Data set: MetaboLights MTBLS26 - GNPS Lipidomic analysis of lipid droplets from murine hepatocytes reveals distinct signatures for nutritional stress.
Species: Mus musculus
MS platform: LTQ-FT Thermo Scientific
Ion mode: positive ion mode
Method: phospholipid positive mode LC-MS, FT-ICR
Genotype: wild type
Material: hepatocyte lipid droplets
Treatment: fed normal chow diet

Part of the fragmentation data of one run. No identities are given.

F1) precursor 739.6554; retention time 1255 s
246.2373:0.03
263.0824:0.04
264.1916:0.07
265.1646:0.03
438.1808:0.03
439.3451:0.28
440.3491:0.67
441.3328:0.75
442.3359:0.41
463.2436:0.16
464.2943:0.63
465.3236:0.94
466.3080:0.64
467.4522:0.10
468.4279:0.05
575.5383:0.06
576.4308:0.38
577.4589:0.95
578.4395:1.00
704.5692:0.05
721.4564:0.04
722.4078:0.20

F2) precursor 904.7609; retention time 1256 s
365.2827:0.03
423.3685:0.03
441.3582:0.04
539.8481:0.04
573.3767:0.03
575.5826:0.13
587.4586:0.04
589.4399:0.05
595.4097:0.03
597.3386:0.14
599.8539:0.04
613.4515:0.16
615.5624:0.05
648.5800:0.05
771.6371:0.04
804.5953:0.03
851.5596:0.23
852.1158:0.03
853.6940:1.00
869.6321:0.32
870.4095:0.04
886.7234:0.02

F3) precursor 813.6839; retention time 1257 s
227.2513:0.02
293.1845:0.12
311.2102:0.19
313.2143:0.03
341.2736:0.03
465.3210:0.10
467.3409:1.00
468.2720:0.09
491.3029:0.03
511.2686:0.11
539.2823:0.04
623.4251:0.04
651.4360:0.12
795.5378:0.24
796.5572:0.03

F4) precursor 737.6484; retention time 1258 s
263.1769:0.09
264.2161:0.03
437.3330:0.05
438.3596:0.03
439.3153:0.88
440.3198:0.48
463.3083:1.00
464.3298:0.64
465.3471:0.09
466.3300:0.06
575.4409:0.82
576.4316:0.85
719.3868:0.06
720.3939:0.08

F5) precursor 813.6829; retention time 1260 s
201.0897:0.02
227.1130:0.03
293.2005:0.11
311.1776:0.19
341.3480:0.03
465.3235:0.08
467.3287:1.00
468.3143:0.08
511.2782:0.11
539.3369:0.04
623.3779:0.03
651.3770:0.12
795.5049:0.22
796.5616:0.02

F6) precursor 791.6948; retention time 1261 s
201.2005:0.06
339.1850:0.06
353.2398:0.18
361.1261:0.02
439.4993:0.06
461.4493:0.25
464.9609:0.03
487.3986:0.20
489.5033:0.09
509.3584:0.46
519.5018:0.04
535.3008:0.56
602.7104:0.04
621.2717:0.04
621.7944:0.13
625.8423:0.08
630.5009:0.04
647.4510:1.00
773.5919:0.03
774.6908:0.02

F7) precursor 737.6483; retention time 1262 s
201.1371:0.02
245.2014:0.02
263.1730:0.08
264.0965:0.02
437.3183:0.05
439.3074:0.84
440.3159:0.43
463.3148:1.00
464.3419:0.52
465.3222:0.09
466.3422:0.05
575.4648:0.86
576.4736:0.63
719.4564:0.07
720.4229:0.08

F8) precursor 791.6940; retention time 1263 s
241.2329:0.03
316.9669:0.03
353.2784:0.27
461.2414:0.23
467.3727:0.06
487.4304:0.17
489.2816:0.06
505.1427:0.04
507.3274:0.03
509.3194:0.27
513.5440:0.06
519.5028:0.03
535.3524:1.00
621.7729:0.12
625.3960:0.19
647.6317:0.90
774.6469:0.08

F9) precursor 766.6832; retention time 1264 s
328.1697:0.11
441.4125:0.08
462.4668:0.09
465.3415:0.27
466.3826:0.58
467.3826:0.71
468.4712:0.19
485.2668:0.11
493.4034:0.49
509.4007:0.14
575.6671:0.22
577.5383:0.09
600.5648:0.11
603.6098:0.31
604.6176:0.75
605.4294:0.53
622.5208:0.45
623.6186:0.15
731.5262:0.25
748.5853:0.21
749.3614:1.00
749.9698:0.25

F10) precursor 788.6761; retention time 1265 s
271.1731:0.02
287.1945:0.02
289.2056:0.04
345.2812:0.02
439.2809:0.05
440.3379:0.03
463.2997:0.06
465.3236:0.20
467.3432:0.08
489.2921:0.18
491.2979:0.24
493.3377:0.06
515.3569:0.02
517.3765:0.03
573.3754:0.05
599.4029:0.23
626.7967:0.02
627.4601:0.37
753.5086:0.12
770.7994:0.05
771.5222:1.00

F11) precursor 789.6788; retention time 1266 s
439.2951:0.04
463.3348:0.07
464.3219:0.05
465.2874:0.16
466.3594:0.16
467.3417:0.06
468.2453:0.04
489.3109:0.18
490.3511:0.12
491.3786:0.17
492.3499:0.15
493.4281:0.04
515.3578:0.04
574.3372:0.03
599.4145:0.18
600.5152:0.23
627.4543:0.21
628.5037:0.32
753.5177:0.06
754.4674:0.12
771.5050:0.59
772.5361:1.00

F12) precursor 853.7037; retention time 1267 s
271.0935:0.12
313.2241:0.23
315.1369:0.05
339.1327:0.06
405.1921:0.09
411.4259:0.14
479.4957:0.05
497.3821:0.18
515.4183:0.05
521.3735:0.12
523.3663:0.23
543.3632:0.12
557.7714:0.08
571.5202:0.12
589.7410:0.09
597.5046:1.00
599.4056:0.29
711.5922:0.05
713.7621:0.04
800.6838:0.06
835.5876:0.18
836.1124:0.12

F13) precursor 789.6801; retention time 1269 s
287.2052:0.05
289.2234:0.05
463.3388:0.06
465.2862:0.22
466.3401:0.04
467.3734:0.17
489.3374:0.17
490.3406:0.03
491.3116:0.21
492.3551:0.05
493.3601:0.06
515.3223:0.04
517.3342:0.03
573.3738:0.06
599.3940:0.21
600.4331:0.06
627.3965:0.36
628.4572:0.09
753.5372:0.13
754.5117:0.04
771.4937:1.00
772.5623:0.27

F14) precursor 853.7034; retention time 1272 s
279.1987:0.11
313.2336:0.06
367.2338:0.04
395.2705:0.06
425.4957:0.05
453.5455:0.02
455.2727:0.02
485.2383:0.05
518.9593:0.07
523.6005:0.13
541.5589:0.09
561.4982:0.07
571.6349:0.09
578.6776:0.05
579.4659:0.11
597.5402:1.00
599.7325:0.07
613.5433:0.10
737.7192:0.10
741.5886:0.07
793.6364:0.02
835.6292:0.37

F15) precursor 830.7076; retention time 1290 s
264.3074:1.00
416.2727:0.05
482.3961:0.14
497.4972:0.16
500.3134:0.13
502.4767:0.78
532.4545:0.06
574.1380:0.14
574.6777:0.71
694.5808:0.14
812.4045:0.15
812.9091:0.06

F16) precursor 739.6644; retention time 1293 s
439.3051:0.55
440.3589:0.33
465.3597:1.00
466.3453:0.63
576.9193:0.03
577.4781:0.83
578.4438:0.76
721.4685:0.08
722.4094:0.11

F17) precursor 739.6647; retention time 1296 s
439.2900:0.58
440.3082:0.34
465.3150:1.00
466.3431:0.70
577.4703:0.78
578.4426:0.87
721.4973:0.07
722.4194:0.12

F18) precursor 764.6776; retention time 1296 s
263.1014:0.03
463.2749:0.34
465.3130:1.00
467.3237:0.41
491.3418:0.25
493.2995:0.03
575.4241:0.21
603.4250:0.87
747.3990:0.19

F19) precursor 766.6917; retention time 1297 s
263.1867:0.03
463.3068:0.19
464.3235:0.31
465.3516:0.59
466.3668:0.82
467.4148:0.27
468.3528:0.37
491.3769:0.12
492.3751:0.21
493.4086:0.02
494.3442:0.03
575.4738:0.08
576.4177:0.24
603.4680:0.23
604.4638:1.00
605.4537:0.02
730.5351:0.02
748.4778:0.26

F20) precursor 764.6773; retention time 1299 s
263.1772:0.04
463.2859:0.35
465.3194:1.00
467.3459:0.47
491.3347:0.27
493.3742:0.03
575.4126:0.20
602.8051:0.02
603.4598:0.88
747.4534:0.19

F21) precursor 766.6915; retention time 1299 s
263.1790:0.04
463.3522:0.21
464.3292:0.33
465.3522:0.56
466.3422:0.86
467.3710:0.29
468.3489:0.40
491.3199:0.13
492.3577:0.25
493.3233:0.03
494.3792:0.03
575.4852:0.10
576.4279:0.25
603.4905:0.25
604.4463:1.00
605.4675:0.04
730.4898:0.02
748.4678:0.28

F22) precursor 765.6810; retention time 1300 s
263.1762:0.04
439.2141:0.02
463.3358:0.43
464.3551:0.10
465.3326:1.00
466.3817:0.23
467.3734:0.51
468.3491:0.10
491.3133:0.26
492.3350:0.08
493.3113:0.03
575.4431:0.24
576.4434:0.07
603.4799:0.91
604.4662:0.26
747.4484:0.20
748.5101:0.07

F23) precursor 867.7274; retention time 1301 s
259.1265:0.03
337.2448:0.03
545.4349:0.03
546.4188:0.04
547.4200:0.07
548.4876:0.06
569.4131:0.08
570.4457:0.11
571.4402:0.06
572.4137:0.07
573.4719:0.14
574.4493:0.16
595.4821:0.08
596.3961:0.12
597.3694:0.04
598.3997:0.04
599.4471:0.08
600.4113:0.14
831.6362:0.04
832.6569:0.10
849.5729:0.29
850.5452:1.00

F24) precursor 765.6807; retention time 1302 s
263.1827:0.04
463.3195:0.41
464.3247:0.07
465.3349:1.00
466.4151:0.18
467.3536:0.51
468.3439:0.08
491.3615:0.26
492.3864:0.05
493.3717:0.04
575.4136:0.23
576.4404:0.05
603.4631:0.91
604.4470:0.20
747.5433:0.19
748.5186:0.04

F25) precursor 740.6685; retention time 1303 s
439.3372:0.28
440.3500:0.50
441.3111:0.28
465.3165:0.45
466.3198:1.00
467.3354:0.61
577.4004:0.17
578.4472:0.91
579.4602:0.91
722.4854:0.09
723.4539:0.15

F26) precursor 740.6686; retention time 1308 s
439.3195:0.24
440.3228:0.50
441.3326:0.24
465.3426:0.40
466.3206:1.00
467.3313:0.57
577.4943:0.16
578.4501:0.85
579.4572:0.77
722.4475:0.08
723.4058:0.13

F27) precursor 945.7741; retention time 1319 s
293.1540:0.04
311.1533:0.06
312.2152:0.02
337.2275:0.06
338.1927:0.03
574.3940:0.02
597.3639:0.04
598.4766:0.07
599.4497:0.60
600.4332:0.74
601.4214:0.02
602.4294:0.03
623.4918:0.02
624.4266:0.03
625.4874:0.02
647.4511:0.13
648.4318:0.25
649.4147:0.03
650.4350:0.04
910.6403:0.08
927.6413:0.09
928.6172:1.00

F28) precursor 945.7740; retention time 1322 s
293.1624:0.05
294.2448:0.02
311.1301:0.06
312.2205:0.03
319.1920:0.02
337.1546:0.06
338.2454:0.03
597.4940:0.04
598.4564:0.06
599.4374:0.68
600.4354:0.79
601.4965:0.03
602.4515:0.04
623.5187:0.03
624.4135:0.04
626.4432:0.02
647.4127:0.17
648.4859:0.23
650.3943:0.04
910.6190:0.10
927.6093:0.10
928.5926:1.00

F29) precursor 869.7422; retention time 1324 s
571.4061:0.08
572.4033:0.11
573.4824:0.09
574.4213:0.11
597.4577:0.10
598.4583:0.17
599.4254:0.03
600.4336:0.04
834.6011:0.09
851.5172:0.15
852.5605:1.00

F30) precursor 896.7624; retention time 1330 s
597.3991:0.06
598.4805:0.19
599.4351:0.23
600.4764:0.11
601.4595:0.11
861.6228:0.08
878.9835:0.07
879.6465:1.00

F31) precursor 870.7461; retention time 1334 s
571.4207:0.04
572.3947:0.07
573.4317:0.11
574.4080:0.10
575.4116:0.11
576.4283:0.03
577.3886:0.02
596.4062:0.02
597.4553:0.05
598.4672:0.11
599.4268:0.11
600.3661:0.03
601.4724:0.03
835.5565:0.10
853.5811:1.00

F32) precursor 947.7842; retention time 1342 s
294.1595:0.02
295.2449:0.03
313.2244:0.03
337.2060:0.04
338.2688:0.03
340.2987:0.04
597.3882:0.03
598.3699:0.06
599.4568:0.10
600.4668:0.28
601.4269:0.31
602.4645:0.19
625.5980:0.02
626.4112:0.04
648.4924:0.09
649.4811:0.18
650.4888:0.27
651.4551:0.03
652.4594:0.04
912.6990:0.08
929.9653:0.04
930.6458:1.00

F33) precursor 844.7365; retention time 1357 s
545.3463:0.08
547.4254:0.51
549.4298:0.06
571.4202:0.04
573.3842:1.00
573.9247:0.03
575.3528:0.05
576.3703:0.05
577.4237:0.07
599.4019:0.28
601.5236:0.03
809.4802:0.15
827.5472:0.99
828.1503:0.05

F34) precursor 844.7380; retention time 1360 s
311.2649:0.03
545.3588:0.07
547.3929:0.51
549.3917:0.04
571.3599:0.07
573.3827:0.86
573.9257:0.02
575.5407:0.03
577.4540:0.02
599.4180:0.33
601.4461:0.03
809.5930:0.13
827.5212:1.00
828.0352:0.04

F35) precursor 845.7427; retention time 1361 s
545.4622:0.03
546.4360:0.05
547.4224:0.21
548.4308:0.30
572.4601:0.05
573.4739:0.31
574.4002:0.58
576.5081:0.04
599.4473:0.10
600.4138:0.19
602.5178:0.02
810.6523:0.10
828.5286:1.00
829.0558:0.04

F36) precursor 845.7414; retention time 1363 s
546.3269:0.05
547.4150:0.15
548.4176:0.28
550.3235:0.04
572.3163:0.04
573.4512:0.26
574.4318:0.45
576.5519:0.03
599.4177:0.09
600.3998:0.19
602.4164:0.03
810.5800:0.07
828.5798:1.00

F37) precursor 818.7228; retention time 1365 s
263.1564:0.02
463.4513:0.02
519.3913:0.17
521.4059:0.59
545.4016:0.28
547.3995:1.00
549.3848:0.08
573.3965:0.75
575.4108:0.23
601.4246:0.18
657.5515:0.06
783.6039:0.10
801.5359:0.59

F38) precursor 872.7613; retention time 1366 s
573.4236:0.06
574.4400:0.14
575.4200:0.16
576.4298:0.03
577.4675:0.03
598.3671:0.02
599.4708:0.05
600.4789:0.09
601.4108:0.12
837.6118:0.08
854.8102:0.02
855.6485:1.00

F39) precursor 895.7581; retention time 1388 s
254.2727:0.05
276.2727:0.05
309.3151:0.16
311.2269:0.23
313.3803:0.26
455.5455:0.06
547.3564:0.18
549.4783:0.85
550.5670:1.00
622.3636:0.05
623.9539:0.11
624.5951:0.17
783.3264:0.15
851.7671:0.11
877.6364:0.05
878.7957:0.54

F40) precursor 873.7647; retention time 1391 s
573.3998:0.03
574.4380:0.07
575.4057:0.14
576.4260:0.12
577.4060:0.09
578.5257:0.06
598.4711:0.04
599.4260:0.08
600.4583:0.10
601.4413:0.08
602.4288:0.08
838.5801:0.09
856.1624:0.37
856.6696:1.00

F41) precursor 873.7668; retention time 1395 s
574.3916:0.03
575.4236:0.07
576.4761:0.15
577.3776:0.07
578.4396:0.10
598.4248:0.04
599.3270:0.07
600.4349:0.09
601.4679:0.04
602.2822:0.04
838.5837:0.08
855.9884:0.05
856.5819:1.00

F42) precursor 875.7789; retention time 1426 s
574.5007:0.03
575.3563:0.07
576.4903:0.13
577.4498:0.11
578.3975:0.11
600.4415:0.07
601.4916:0.18
602.4767:0.18
603.3939:0.05
604.3585:0.06
840.6614:0.06
857.6914:0.02
858.6113:1.00

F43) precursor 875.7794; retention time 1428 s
574.3063:0.02
575.4350:0.09
576.4151:0.11
577.4589:0.16
578.5173:0.11
600.3526:0.08
601.4520:0.11
602.4749:0.12
603.4885:0.06
840.5902:0.09
858.5775:1.00

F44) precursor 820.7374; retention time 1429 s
263.2061:0.02
521.4170:0.30
523.4085:0.56
547.4371:1.00
549.3648:0.92
549.9650:0.02
575.4272:0.75
577.4532:0.08
603.4050:0.03
659.4913:0.02
803.5048:0.17

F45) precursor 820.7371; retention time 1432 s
263.1128:0.03
313.2438:0.02
521.3624:0.27
523.4102:0.59
547.3939:1.00
549.3923:0.93
551.4045:0.02
575.4245:0.74
577.4663:0.09
603.4683:0.03
803.5001:0.20

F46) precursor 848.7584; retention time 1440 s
311.2856:0.03
312.0678:0.11
522.4789:0.03
548.2819:0.19
549.3494:0.25
550.2712:0.23
550.7725:0.06
551.4565:0.37
557.6108:0.07
573.3973:0.15
574.3534:1.00
575.3817:0.60
576.3367:0.23
577.5292:0.65
578.4863:0.12
592.6345:0.22
602.7724:0.03
603.4335:0.12
813.5142:0.11
831.6966:0.92

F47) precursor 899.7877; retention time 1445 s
599.4723:0.24
600.4689:0.29
601.4629:0.23
602.4683:0.32
603.4652:0.03
604.5291:0.03
626.4617:0.03
864.6636:0.09
881.6575:0.24
882.6282:1.00

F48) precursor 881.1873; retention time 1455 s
269.1003:0.04
317.2755:0.06
325.2713:0.04
339.2732:0.09
515.4935:0.04
525.5323:0.16
543.6193:0.05
551.4988:0.15
559.5196:0.06
563.6501:0.03
585.5920:0.04
589.4606:0.05
599.4115:1.00
601.5664:0.17
613.5341:0.04
615.5949:0.06
625.5720:0.21
727.8143:0.04
755.7224:0.06
783.7268:0.10
793.7777:0.04
863.7368:0.77

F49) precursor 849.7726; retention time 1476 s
548.9610:0.03
549.4747:0.25
550.4072:0.41
551.5059:0.16
552.4463:0.24
575.3895:0.48
576.4268:1.00
577.5081:0.23
578.4502:0.42
603.4799:0.03
604.4092:0.06
832.5557:0.15

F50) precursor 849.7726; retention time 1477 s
549.3192:0.23
550.3907:0.36
551.4014:0.12
552.4126:0.22
575.4308:0.53
576.4217:1.00
577.4915:0.21
578.4487:0.36
603.4141:0.04
604.4377:0.04
832.0361:0.04
832.7001:0.12

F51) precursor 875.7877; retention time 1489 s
313.2044:0.03
575.4022:0.34
576.4183:0.59
577.4748:0.23
578.4637:0.45
601.4662:0.49
602.4838:0.95
603.4675:0.04
604.3996:0.08
840.5931:0.15
857.7708:0.05
858.5964:1.00

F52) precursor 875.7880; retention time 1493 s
575.4783:0.38
576.4625:0.64
577.4940:0.26
578.4557:0.52
601.4827:0.49
602.4655:1.00
603.4730:0.05
604.4689:0.06
840.5948:0.15
857.9150:0.05
858.6114:0.96

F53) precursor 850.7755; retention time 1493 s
248.2667:0.03
315.2369:0.08
549.2874:0.08
550.1000:0.03
550.6419:0.26
551.4305:0.50
551.9493:0.06
552.5959:0.28
553.5829:0.26
575.3351:0.15
576.5426:0.96
577.5884:1.00
578.4730:0.18
579.0012:0.16
579.5722:0.09
604.6686:0.05
833.6815:0.09

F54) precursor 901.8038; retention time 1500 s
339.2177:0.04
577.3875:0.03
578.3506:0.02
599.4224:0.03
600.4730:0.03
601.4751:1.00
602.4436:0.96
603.4775:0.33
604.4705:0.31
627.4380:0.03
628.4052:0.06
865.6336:0.02
866.6625:0.12
883.5655:0.30
884.6189:0.80

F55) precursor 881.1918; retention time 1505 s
575.4539:0.10
576.4742:0.14
577.3833:0.06
578.4482:0.07
597.3820:0.34
598.4455:0.74
599.4583:0.26
600.3718:0.40
601.4749:0.12
602.4677:0.25
623.4276:0.35
624.4355:1.00
625.5535:0.09
626.4279:0.08

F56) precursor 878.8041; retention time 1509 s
420.2382:0.03
449.4431:0.08
566.2006:0.15
574.7783:0.05
576.3134:0.03
577.4704:0.26
578.5437:0.52
579.6407:0.33
580.4166:0.46
581.3035:0.16
597.2507:0.07
599.4993:0.03
601.7223:0.09
603.2559:0.85
604.5651:0.43
605.5871:0.70
607.6267:0.07
843.4462:0.25
843.9929:0.08
861.5428:1.00

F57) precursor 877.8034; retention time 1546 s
576.5039:0.03
577.4601:0.71
578.4577:1.00
603.4368:0.38
604.4286:0.65
859.5221:0.02
860.5543:0.26

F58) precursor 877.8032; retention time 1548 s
577.4521:0.76
578.4615:1.00
580.5601:0.02
603.3962:0.34
604.3785:0.67
859.5063:0.04
860.5287:0.28

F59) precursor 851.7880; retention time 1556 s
551.4872:0.25
552.4210:0.39
577.4861:0.66
578.4599:1.00
834.5515:0.10

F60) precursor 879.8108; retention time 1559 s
577.3853:0.16
578.4216:0.53
579.4307:1.00
580.4384:0.70
603.5198:0.05
604.4971:0.20
605.4332:0.43
606.4833:0.63
861.5967:0.10
862.5858:0.31
863.1675:0.03
